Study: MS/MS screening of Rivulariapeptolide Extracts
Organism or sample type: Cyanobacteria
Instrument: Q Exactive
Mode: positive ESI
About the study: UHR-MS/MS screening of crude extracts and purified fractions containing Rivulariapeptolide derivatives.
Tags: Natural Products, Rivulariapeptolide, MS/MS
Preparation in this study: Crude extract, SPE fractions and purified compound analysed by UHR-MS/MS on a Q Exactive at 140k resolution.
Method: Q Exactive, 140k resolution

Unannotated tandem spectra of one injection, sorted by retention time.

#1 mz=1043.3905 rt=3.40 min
M/Z;Height
120.0810;9
215.1179;18
229.9998;29
243.1127;49
243.1339;21
268.1291;29
391.1975;7
409.2080;18
500.1003;100
583.1372;8

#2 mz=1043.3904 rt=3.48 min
M/Z;Height
120.0810;9
215.1180;16
229.9999;24
243.1129;49
243.1340;17
268.1292;29
391.1977;9
409.2083;21
500.1004;100
583.1374;10

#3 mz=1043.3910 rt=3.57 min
M/Z;Height
120.0810;10
215.1180;17
229.9998;30
243.1129;46
243.1340;18
268.1292;25
391.1976;10
409.2083;25
499.1059;9
500.1004;100

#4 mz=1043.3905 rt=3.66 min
M/Z;Height
120.0810;9
215.1179;18
229.9998;27
243.1127;45
243.1339;14
268.1291;29
391.1975;10
409.2082;25
500.1003;100
583.1373;8

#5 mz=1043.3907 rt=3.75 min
M/Z;Height
120.0810;12
215.1179;21
229.9998;29
243.1128;47
243.1339;18
268.1292;28
391.1975;9
409.2082;23
500.1004;100
583.1375;12

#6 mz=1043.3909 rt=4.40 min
M/Z;Height
120.0810;9
215.1178;18
229.9997;29
243.1127;47
243.1338;16
268.1290;26
391.1973;10
409.2080;22
499.1056;8
500.1001;100

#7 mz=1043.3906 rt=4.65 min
M/Z;Height
120.0810;7
215.1178;18
229.9997;27
243.1126;47
243.1338;15
268.1290;26
391.1974;9
409.2079;22
500.1000;100
583.1371;9

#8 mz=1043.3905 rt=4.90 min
M/Z;Height
120.0811;10
215.1180;19
229.9999;27
243.1129;47
243.1340;16
268.1293;28
391.1977;11
409.2084;22
500.1006;100
583.1378;10

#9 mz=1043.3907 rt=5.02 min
M/Z;Height
120.0809;9
215.1178;16
229.9996;25
243.1126;41
243.1338;17
268.1289;27
391.1974;9
409.2079;24
500.1000;100
583.1371;10

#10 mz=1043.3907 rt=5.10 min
M/Z;Height
120.0810;9
215.1179;18
229.9998;30
243.1127;46
243.1339;17
268.1291;24
326.1498;7
391.1975;8
409.2082;24
500.1003;100

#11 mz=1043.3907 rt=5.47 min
M/Z;Height
120.0809;10
215.1178;17
229.9996;26
243.1126;57
243.1337;17
268.1289;30
391.1972;11
409.2079;23
499.1054;9
500.0999;100

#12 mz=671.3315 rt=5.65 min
M/Z;Height
227.0588;1
293.1329;8
325.1591;8
337.1319;2
339.1775;100
355.1424;65
355.1695;24
373.1530;4
671.3308;5

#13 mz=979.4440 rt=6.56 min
M/Z;Height
179.0814;11
243.0796;64
259.1286;9
268.1289;11
295.1649;11
326.1166;9
420.1584;100
425.2027;13
503.1955;20
804.3589;13

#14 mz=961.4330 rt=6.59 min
M/Z;Height
162.0548;14
179.0813;22
243.0795;79
259.1286;11
268.1288;18
295.1649;12
326.1165;13
407.1920;11
420.1583;100
503.1954;16

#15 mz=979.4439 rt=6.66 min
M/Z;Height
179.0814;12
243.0796;52
259.1286;9
268.1289;14
295.1650;11
326.1166;10
420.1584;100
425.2027;14
503.1956;20
804.3591;9

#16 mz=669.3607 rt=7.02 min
M/Z;Height
86.0969;3
150.0912;25
181.1333;12
209.1282;43
264.1703;7
274.1434;5
292.1651;14
337.1589;5
386.2070;100
469.2441;19

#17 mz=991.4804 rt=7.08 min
M/Z;Height
150.0912;15
243.0795;52
243.1125;10
295.1648;14
324.1550;57
342.1657;42
420.1583;100
420.1915;14
455.2498;25
715.3470;14

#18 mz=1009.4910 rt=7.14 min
M/Z;Height
150.0913;9
243.0796;48
295.1651;10
324.1551;44
342.1657;36
420.1584;100
455.2497;33
533.2421;9
715.3478;19
834.4058;14

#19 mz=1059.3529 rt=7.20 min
M/Z;Height
162.0547;11
179.0813;17
243.0794;77
259.1285;20
268.1288;29
326.1164;12
407.1919;14
425.2025;22
500.0665;100
583.1036;18

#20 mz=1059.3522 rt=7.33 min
M/Z;Height
162.0548;13
179.0813;16
243.0796;56
259.1286;19
268.1289;27
326.1165;10
407.1922;15
425.2027;22
500.0668;100
583.1038;17

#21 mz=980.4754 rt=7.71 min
M/Z;Height
243.0796;25
243.1337;17
268.1289;29
308.1602;9
326.1165;14
386.2071;20
409.2079;59
420.1584;100
425.2027;11
503.1956;42

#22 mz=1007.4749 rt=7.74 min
M/Z;Height
243.0797;51
268.1290;16
295.1651;11
326.1167;9
420.1586;100
421.1620;10
435.2238;12
453.2342;13
503.1958;17
804.3594;9

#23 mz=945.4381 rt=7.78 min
M/Z;Height
150.0914;15
179.0815;17
243.0797;89
268.1291;25
295.1651;16
326.1168;15
386.2073;14
409.2082;15
420.1587;100
503.1959;18

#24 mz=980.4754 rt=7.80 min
M/Z;Height
179.0814;7
243.0796;44
243.1337;6
268.1290;12
295.1650;9
326.1166;8
409.2080;19
420.1585;100
503.1956;22
804.3591;17

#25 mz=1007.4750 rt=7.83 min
M/Z;Height
179.0815;8
243.0797;49
268.1290;13
295.1652;12
420.1586;100
421.1621;13
435.2237;12
453.2342;10
503.1958;17
804.3593;10

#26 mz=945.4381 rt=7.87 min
M/Z;Height
150.0914;13
162.0550;14
179.0815;17
243.0798;75
268.1291;22
295.1652;15
326.1169;13
409.2082;11
420.1588;100
503.1960;16

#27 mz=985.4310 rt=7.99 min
M/Z;Height
150.0914;9
243.1127;11
268.1290;12
281.1745;8
321.1669;8
389.1933;8
409.2081;6
921.4322;100
967.4742;7
985.4307;62

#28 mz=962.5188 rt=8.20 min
M/Z;Height
150.0913;14
209.1284;18
259.1287;8
268.1290;11
386.2072;100
407.1923;6
425.2028;20
469.2444;12
770.4080;7
927.4818;6

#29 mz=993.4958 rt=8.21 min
M/Z;Height
179.0813;6
243.0796;39
295.1649;13
308.1601;54
326.1707;61
420.1584;100
439.2548;34
533.2426;10
715.3478;15
834.4058;17

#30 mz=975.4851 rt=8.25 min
M/Z;Height
150.0913;38
243.0797;9
295.1651;7
308.1602;12
324.1552;39
326.1708;11
342.1658;31
386.2073;100
420.1585;18
455.2498;22
